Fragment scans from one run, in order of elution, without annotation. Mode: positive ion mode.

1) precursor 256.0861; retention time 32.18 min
ms2 <- data.frame(mz = c(97.4122, 90.8422, 90.4244, 89.2124, 79.7414, 74.2966, 74.2921, 74.2882, 74.2823, 71.9726, 57.0700),
  i = c(30.42, 29.03, 33.77, 34.10, 31.00, 32.34, 61.57, 100.00, 31.01, 32.80, 36.80))

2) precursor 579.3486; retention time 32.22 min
ms2 <- data.frame(mz = c(579.3483, 558.8873, 465.2498, 311.8890, 236.2651, 173.8524, 71.9906),
  i = c(100.00, 1.14, 1.18, 0.97, 0.95, 1.26, 24.18))

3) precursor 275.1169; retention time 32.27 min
ms2 <- data.frame(mz = c(260.9182, 257.1002, 247.2048, 175.1109, 72.0657, 57.0698),
  i = c(9.75, 11.35, 100.00, 11.80, 8.44, 89.70))

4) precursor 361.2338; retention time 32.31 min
ms2 <- data.frame(mz = c(361.2330, 340.4084, 178.0680, 87.0436, 72.9865),
  i = c(100.00, 1.73, 1.67, 2.34, 1.45))

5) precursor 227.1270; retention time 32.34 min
ms2 <- data.frame(mz = c(195.1689, 151.9801, 140.1046, 133.9695, 121.0646, 115.9591),
  i = c(19.13, 29.27, 13.73, 100.00, 59.08, 23.05))

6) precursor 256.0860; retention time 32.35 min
ms2 <- data.frame(mz = c(90.9880, 57.0699),
  i = c(76.90, 100.00))

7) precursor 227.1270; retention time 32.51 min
ms2 <- data.frame(mz = c(213.8220, 166.0133, 151.9799, 133.9695, 132.9725, 121.0645, 90.1045, 53.9862),
  i = c(14.10, 15.15, 23.94, 100.00, 16.00, 89.94, 15.88, 16.55))

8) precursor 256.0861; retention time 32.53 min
ms2 <- data.frame(mz = c(232.2017, 199.1121, 143.0564, 55.9662),
  i = c(84.01, 92.56, 81.98, 100.00))

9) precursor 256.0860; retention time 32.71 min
ms2 <- data.frame(mz = c(223.9200, 215.0124, 118.9597, 86.1143),
  i = c(100.00, 89.77, 78.61, 76.37))

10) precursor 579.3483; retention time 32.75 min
ms2 <- data.frame(mz = c(579.3480, 362.7300, 346.7538, 323.2964, 280.1583, 224.9596, 206.2463, 71.9992, 71.9946),
  i = c(100.00, 0.79, 0.83, 0.82, 0.79, 0.94, 0.88, 6.14, 12.88))

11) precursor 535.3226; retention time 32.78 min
ms2 <- data.frame(mz = c(535.3223, 394.8976, 376.8886, 137.8332, 101.0441, 100.9795, 89.0350),
  i = c(100.00, 1.32, 1.00, 0.67, 0.70, 0.69, 0.70))

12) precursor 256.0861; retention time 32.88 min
ms2 <- data.frame(mz = c(246.8400, 119.9563, 57.0700),
  i = c(92.92, 100.00, 83.31))

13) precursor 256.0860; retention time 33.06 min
ms2 <- data.frame(mz = c(183.4006, 162.7366, 124.8945, 117.9583, 115.2384, 83.4610, 74.3048, 74.3012, 74.2928, 60.6761),
  i = c(42.71, 40.69, 40.62, 40.96, 46.50, 44.83, 82.45, 100.00, 61.06, 39.51))

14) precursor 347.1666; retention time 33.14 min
ms2 <- data.frame(mz = c(347.1664, 251.0790, 233.0692, 213.0601, 126.8614, 86.0995),
  i = c(100.00, 0.54, 0.73, 0.56, 0.51, 0.62))

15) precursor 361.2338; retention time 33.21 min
ms2 <- data.frame(mz = c(361.2327, 329.2826, 319.6613, 164.1503),
  i = c(100.00, 1.31, 1.40, 1.51))

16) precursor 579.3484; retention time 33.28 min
ms2 <- data.frame(mz = c(579.3481, 465.2512, 337.1214, 319.7548, 270.8305, 72.0099, 72.0035, 71.9964, 71.9891, 71.9821),
  i = c(100.00, 1.21, 0.98, 1.08, 1.11, 1.01, 1.32, 5.89, 4.69, 0.99))

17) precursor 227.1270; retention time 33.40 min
ms2 <- data.frame(mz = c(160.1337, 151.9796, 133.9696, 126.9322, 121.0642, 115.9593, 89.8792, 72.0602),
  i = c(13.95, 17.54, 100.00, 13.75, 30.64, 24.83, 17.14, 17.83))

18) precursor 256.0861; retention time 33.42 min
ms2 <- data.frame(mz = c(168.8387, 136.1209, 82.0548, 80.0827, 57.0701),
  i = c(74.32, 100.00, 75.80, 78.16, 95.26))

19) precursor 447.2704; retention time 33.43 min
ms2 <- data.frame(mz = c(447.2698, 229.2890, 158.9623, 86.9643, 77.0047),
  i = c(100.00, 0.77, 0.76, 0.75, 0.65))

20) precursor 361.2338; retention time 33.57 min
ms2 <- data.frame(mz = c(361.2327, 352.1877, 250.0925, 170.9595, 90.8872),
  i = c(100.00, 1.50, 1.60, 1.38, 1.41))

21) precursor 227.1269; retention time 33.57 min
ms2 <- data.frame(mz = c(151.9795, 133.9693, 121.0643, 91.0536),
  i = c(30.88, 100.00, 71.14, 17.98))

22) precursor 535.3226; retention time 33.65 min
ms2 <- data.frame(mz = c(535.3220, 511.4371, 498.4064, 394.8945, 327.0503, 131.1635, 82.0272, 68.0166),
  i = c(100.00, 0.78, 0.73, 1.31, 0.66, 0.63, 0.63, 0.60))

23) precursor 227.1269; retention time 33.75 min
ms2 <- data.frame(mz = c(162.1924, 151.9803, 133.9694, 132.9719, 121.0639, 90.0300),
  i = c(21.90, 30.40, 96.83, 21.31, 100.00, 19.30))

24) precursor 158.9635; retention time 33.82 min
ms2 <- data.frame(mz = c(71.0853, 64.9774, 58.9606, 57.0700),
  i = c(66.78, 100.00, 31.43, 63.59))

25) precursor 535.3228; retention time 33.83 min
ms2 <- data.frame(mz = c(535.3221, 509.3778, 488.8774, 398.8099, 394.8997, 379.6957, 89.0594),
  i = c(100.00, 0.79, 0.97, 0.80, 0.93, 0.80, 0.87))

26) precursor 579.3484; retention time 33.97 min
ms2 <- data.frame(mz = c(579.3485, 138.1830, 72.0045, 52.0438),
  i = c(100.00, 1.17, 30.05, 0.96))

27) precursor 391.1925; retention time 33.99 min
ms2 <- data.frame(mz = c(391.1926, 335.8278, 277.0949, 266.9741, 221.9495, 151.1016, 149.0229, 104.0690),
  i = c(100.00, 1.48, 3.23, 1.47, 1.30, 1.22, 12.10, 1.39))

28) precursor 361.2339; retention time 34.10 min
ms2 <- data.frame(mz = c(361.2784, 361.2329, 361.1834, 361.1433),
  i = c(3.61, 100.00, 10.25, 8.74))

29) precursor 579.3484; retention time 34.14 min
ms2 <- data.frame(mz = c(579.3480, 411.0350, 305.1928, 271.2871, 254.2427, 184.9471, 158.9630, 136.9307, 135.8580, 89.0592, 86.9625),
  i = c(100.00, 1.16, 0.99, 1.03, 1.02, 0.99, 1.18, 0.94, 0.95, 1.17, 0.97))

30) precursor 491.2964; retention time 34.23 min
ms2 <- data.frame(mz = c(491.2962, 404.9756, 174.0932, 173.8257, 72.0012, 71.9968),
  i = c(100.00, 0.71, 0.62, 0.85, 3.86, 12.32))

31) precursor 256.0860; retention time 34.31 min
ms2 <- data.frame(mz = c(174.9853, 141.0813, 67.8911),
  i = c(99.24, 100.00, 92.81))

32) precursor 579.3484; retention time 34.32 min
ms2 <- data.frame(mz = c(579.3480, 233.9379, 193.8592, 173.6897, 134.2402, 106.7995, 97.7550, 72.2594, 72.2550, 64.3714, 64.3681),
  i = c(100.00, 1.30, 1.26, 1.26, 1.20, 1.01, 3.83, 17.29, 5.69, 5.88, 2.26))

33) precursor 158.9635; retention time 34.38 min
ms2 <- data.frame(mz = c(71.0853, 64.9773, 58.9605, 57.0699),
  i = c(85.42, 100.00, 34.10, 17.53))

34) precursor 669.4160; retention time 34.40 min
ms2 <- data.frame(mz = c(669.4156, 545.4586, 384.0732, 157.0580, 152.1845, 141.9884, 72.0019, 71.9976, 50.9556),
  i = c(100.00, 1.77, 1.18, 1.18, 1.25, 1.13, 4.49, 22.49, 1.18))

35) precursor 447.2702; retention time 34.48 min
ms2 <- data.frame(mz = c(447.2698, 256.8034, 118.0372, 91.9503, 72.0055, 72.0011),
  i = c(100.00, 0.86, 0.88, 0.98, 19.21, 3.23))

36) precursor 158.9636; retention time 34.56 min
ms2 <- data.frame(mz = c(71.0854, 64.9773, 58.9605, 57.0700),
  i = c(80.87, 100.00, 34.21, 80.96))

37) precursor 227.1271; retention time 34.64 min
ms2 <- data.frame(mz = c(166.0608, 151.9803, 133.9695, 121.0644, 120.1585, 116.8808, 106.0627, 87.0332),
  i = c(16.69, 32.18, 100.00, 35.74, 14.94, 14.86, 18.38, 15.80))

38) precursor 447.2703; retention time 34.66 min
ms2 <- data.frame(mz = c(447.2701, 398.8249, 210.1487, 94.9091, 72.0068, 72.0026),
  i = c(100.00, 0.91, 0.78, 0.87, 18.23, 3.41))

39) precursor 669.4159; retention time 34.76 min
ms2 <- data.frame(mz = c(669.4161, 173.9151, 89.1024, 75.1096, 72.0009),
  i = c(100.00, 1.38, 1.04, 1.06, 30.66))

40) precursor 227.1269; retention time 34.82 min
ms2 <- data.frame(mz = c(151.9788, 133.9694, 121.0644),
  i = c(20.56, 100.00, 88.33))

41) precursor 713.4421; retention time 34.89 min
ms2 <- data.frame(mz = c(713.4420, 463.2790, 409.4650, 225.9604, 188.9754, 174.9230),
  i = c(100.00, 2.76, 2.71, 2.77, 2.74, 2.84))

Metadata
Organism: Staphylococcus aureus
MS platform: Q Exactive Plus
Extract: trypsin digest in MeOH/H2O 1:1
Material: purified lipoprotein Lpl1 tryptic digest
Strain: SA113
Title: Staphylococcus aureus lipopeptides
